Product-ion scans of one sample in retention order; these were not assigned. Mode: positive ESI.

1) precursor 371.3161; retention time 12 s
mass,Int. (%)
59.060,100
88.110,30
100.107,13
111.041,4
129.049,25
259.176,11
266.985,23
294.194,3
355.045,3
355.068,29

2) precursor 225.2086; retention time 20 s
mass,Int. (%)
60.080,6
88.109,19
102.124,100
151.023,2

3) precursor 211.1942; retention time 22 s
mass,Int. (%)
87.042,4
88.113,100
95.092,4
98.920,11
98.983,4
105.035,6
112.897,27
127.049,9
129.053,22
139.081,3
149.069,5
150.069,10
150.976,8
151.049,5
152.966,3
168.111,5
169.986,26
175.117,5

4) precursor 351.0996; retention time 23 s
mass,Int. (%)
104.993,34
112.894,8
186.995,64
218.943,2
230.960,2
268.833,6
268.997,100
291.032,2
291.072,3
351.100,84

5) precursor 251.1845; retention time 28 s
mass,Int. (%)
59.057,35
101.061,8
117.090,25
130.983,3
133.104,3
149.026,43
150.067,6
169.144,10
173.963,10
173.982,14
175.118,14
177.050,3
233.111,16
233.153,27
251.186,100

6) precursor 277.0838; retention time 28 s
mass,Int. (%)
88.113,4
98.977,26
113.960,3
128.066,1
157.017,31
158.998,5
180.103,6
217.039,5
217.051,2
217.086,15
224.175,2
277.085,100

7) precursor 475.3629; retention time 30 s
mass,Int. (%)
88.114,11
89.116,3
100.114,5
302.184,2
376.260,70
415.203,2
475.363,100

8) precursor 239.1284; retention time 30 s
mass,Int. (%)
59.055,10
77.040,17
84.053,4
99.084,3
105.035,60
117.095,4
123.089,3
151.109,2
152.067,5
155.043,5
163.076,100
170.081,4
180.982,6
197.127,12

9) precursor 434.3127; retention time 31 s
mass,Int. (%)
59.064,8
105.069,1
106.077,1
119.085,3
120.090,3
121.062,1
135.079,2
136.084,1
137.091,1
269.131,1
283.106,1
283.147,1
376.259,2
389.179,4
416.229,1
417.215,14
434.309,100

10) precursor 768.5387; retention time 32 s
mass,Int. (%)
376.258,100
393.285,70
751.509,16
768.534,20

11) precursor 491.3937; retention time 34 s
mass,Int. (%)
60.082,2
88.115,3
102.130,2
104.074,1
104.108,3
116.145,29
119.086,2
291.283,3
376.253,1
409.164,43
409.198,4
431.137,1
450.105,6
491.394,100

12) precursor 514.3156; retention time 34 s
mass,Int. (%)
83.087,1
100.113,11
119.087,6
135.082,1
281.135,1
295.111,1
415.210,12
512.680,1
514.314,100

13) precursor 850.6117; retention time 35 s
mass,Int. (%)
376.258,13
415.211,3
475.362,100
790.450,4
850.618,12

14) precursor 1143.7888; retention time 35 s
mass,Int. (%)
376.259,68
393.285,100
751.509,29
768.535,85
1143.784,25

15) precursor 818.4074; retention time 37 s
mass,Int. (%)
119.087,10
135.080,3
281.139,5
387.178,37
404.204,14
415.212,100
432.238,52
633.565,2
801.413,3

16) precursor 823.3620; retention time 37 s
mass,Int. (%)
409.162,26
437.191,100
823.362,30

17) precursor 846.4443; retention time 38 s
mass,Int. (%)
119.086,10
135.081,3
281.136,5
415.210,100
432.237,46
846.439,30

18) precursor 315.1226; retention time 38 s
mass,Int. (%)
88.110,5
105.036,11
149.058,100
169.078,7
187.113,2
194.918,8
194.962,15

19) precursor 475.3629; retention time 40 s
mass,Int. (%)
59.063,1
100.114,5
293.183,1
302.188,2
376.259,59
415.213,1
416.212,2
475.363,100

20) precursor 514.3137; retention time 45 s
mass,Int. (%)
83.087,1
100.113,11
119.086,8
135.080,2
281.140,2
295.122,1
415.212,23
512.688,1
514.314,100

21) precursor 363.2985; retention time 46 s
mass,Int. (%)
88.113,2
98.979,7
123.119,7
198.986,6
242.987,9
251.043,9
259.029,3
259.036,6
262.208,4
280.174,5
290.207,15
363.302,100

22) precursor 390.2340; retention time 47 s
mass,Int. (%)
57.075,3
88.116,1
151.082,1
222.117,3
267.921,3
288.185,4
306.176,20
316.173,1
330.186,3
349.068,4
372.218,4
373.218,7
373.324,14
390.233,100

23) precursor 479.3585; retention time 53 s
mass,Int. (%)
88.113,14
119.097,1
307.273,1
308.221,1
341.255,1
358.953,1
374.241,2
392.247,4
399.315,1
419.207,1
419.233,1
421.209,1
444.314,1
462.204,1
462.320,2
477.809,1
479.359,100

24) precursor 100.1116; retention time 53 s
mass,Int. (%)
53.042,7
55.058,100
58.030,2
83.087,87
100.114,98

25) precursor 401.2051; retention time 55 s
mass,Int. (%)
59.062,72
59.068,72
88.113,100
88.124,18
89.117,33
214.951,47
296.957,72
340.972,12
341.097,71
341.236,12
383.282,56
384.228,25

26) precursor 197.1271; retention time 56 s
mass,Int. (%)
113.036,100
113.949,18
114.944,37
114.957,73
155.079,85
179.119,92

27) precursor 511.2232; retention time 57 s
mass,Int. (%)
83.051,1
101.060,2
119.082,7
215.047,7
315.108,3
393.145,24
393.168,8
432.915,3
433.183,14
451.196,2
511.221,100

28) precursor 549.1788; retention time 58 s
mass,Int. (%)
354.988,7
408.858,4
469.394,6
549.175,100

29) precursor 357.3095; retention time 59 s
mass,Int. (%)
59.061,31
59.066,4
59.070,15
103.131,5
321.193,18
338.992,27
339.222,55
357.307,100

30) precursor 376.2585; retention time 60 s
mass,Int. (%)
88.110,4
102.128,2
256.965,5
256.972,5
274.966,1
292.194,3
293.178,5
302.174,1
302.204,1
315.995,4
341.249,1
376.258,100

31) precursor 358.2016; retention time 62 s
mass,Int. (%)
60.083,3
88.112,5
98.977,6
185.087,3
205.086,4
214.951,4
256.964,48
265.066,3
313.142,7
323.283,5
341.092,100
358.199,18

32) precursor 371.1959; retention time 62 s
mass,Int. (%)
58.066,3
59.064,98
85.029,16
267.006,17
268.263,100

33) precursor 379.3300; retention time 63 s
mass,Int. (%)
59.067,3
83.084,1
100.114,20
101.115,13
123.117,8
172.942,7
196.943,11
214.954,31
214.987,1
236.127,2
236.153,5
240.198,5
256.960,11
257.002,1
258.943,1
258.971,5
258.980,2
277.165,5
280.091,2
296.158,6
306.239,19
318.988,2
319.003,9
319.122,5
344.236,3
361.162,5
361.195,8
379.332,100

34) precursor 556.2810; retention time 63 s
mass,Int. (%)
89.057,15
119.082,4
133.087,14
257.146,16
371.221,62
371.238,23
380.146,17
380.156,15
393.149,30
398.168,14
433.174,22
496.292,8
511.210,24
511.234,56
539.223,12
539.414,39
556.282,100

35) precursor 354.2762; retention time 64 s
mass,Int. (%)
88.112,100
165.108,4
337.213,11
354.280,70

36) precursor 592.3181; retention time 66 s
mass,Int. (%)
88.112,3
100.116,3
104.107,2
162.949,6
354.978,9
355.975,5
481.061,3
532.291,5
575.101,100

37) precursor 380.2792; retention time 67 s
mass,Int. (%)
102.129,100
195.126,5
259.939,5
297.166,3
338.957,4
363.318,4
380.280,31

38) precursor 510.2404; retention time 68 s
mass,Int. (%)
375.134,57
415.166,3
493.209,100
493.251,4
510.234,11

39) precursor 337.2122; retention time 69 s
mass,Int. (%)
59.064,85
193.171,2
194.092,5
216.946,11
254.141,4
254.156,8
279.091,8
337.214,100

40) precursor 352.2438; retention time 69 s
mass,Int. (%)
74.098,55
74.108,7
88.125,8
102.133,11
251.161,17
317.191,19
320.221,5
335.278,39
352.246,100

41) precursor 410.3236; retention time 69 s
mass,Int. (%)
85.030,9
100.108,1
132.137,17
133.100,4
144.106,1
155.006,8
157.094,5
262.980,3
392.252,2
393.241,10
393.261,5
410.323,100

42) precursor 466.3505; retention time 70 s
mass,Int. (%)
85.028,3
144.102,1
161.131,2
345.009,3
466.352,100

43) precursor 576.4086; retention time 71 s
mass,Int. (%)
89.062,3
133.089,2
201.160,3
202.108,7
277.216,14
375.762,4
447.269,6
455.193,39
455.221,7
479.194,30
479.363,9
479.393,28
496.414,7
516.218,10
516.247,7
531.192,2
533.228,16
559.378,31
576.408,100

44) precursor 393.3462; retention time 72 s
mass,Int. (%)
292.200,2
302.193,3
320.259,3
376.259,100
393.348,23

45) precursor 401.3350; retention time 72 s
mass,Int. (%)
59.065,2
85.031,2
87.033,1
88.037,1
88.074,2
88.113,5
89.113,1
95.087,1
122.067,1
135.118,1
199.075,1
236.936,2
272.164,1
280.928,2
296.965,4
301.168,1
340.969,2
341.093,10
341.115,2
342.252,2
383.319,1
383.337,1
384.281,3
401.336,100

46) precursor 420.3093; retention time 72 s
mass,Int. (%)
88.114,5
149.018,2
255.970,2
256.939,2
281.015,2
294.990,3
297.015,8
309.045,5
313.001,4
313.018,6
325.040,18
337.078,2
361.234,82
385.354,2
402.164,4
403.134,11
420.306,100

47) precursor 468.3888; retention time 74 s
mass,Int. (%)
89.075,2
95.108,2
104.109,2
133.087,7
177.112,13
184.068,1
283.165,8
283.179,25
378.244,6
409.229,5
433.324,3
468.385,100

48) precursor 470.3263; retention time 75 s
mass,Int. (%)
85.032,1
88.116,5
411.248,40
411.276,1
470.322,100

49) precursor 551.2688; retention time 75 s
mass,Int. (%)
59.062,61
119.089,79
430.179,30
534.261,100
534.279,100

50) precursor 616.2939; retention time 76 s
mass,Int. (%)
88.115,9
498.139,36
555.138,11
556.184,16
557.150,16
557.170,100
574.158,17
616.292,85

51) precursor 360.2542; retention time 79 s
mass,Int. (%)
88.113,13
100.107,5
100.115,5
105.034,30
122.028,14
127.044,5
163.074,100
214.949,12
214.957,4
214.984,9
216.942,9
218.192,7
258.956,8
314.258,9
325.214,12
343.100,12
343.157,30

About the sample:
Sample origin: Mus musculus
Run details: material: sciatic nerve; enos background: +/+; health: diabetic; genotype: db/db
Dataset: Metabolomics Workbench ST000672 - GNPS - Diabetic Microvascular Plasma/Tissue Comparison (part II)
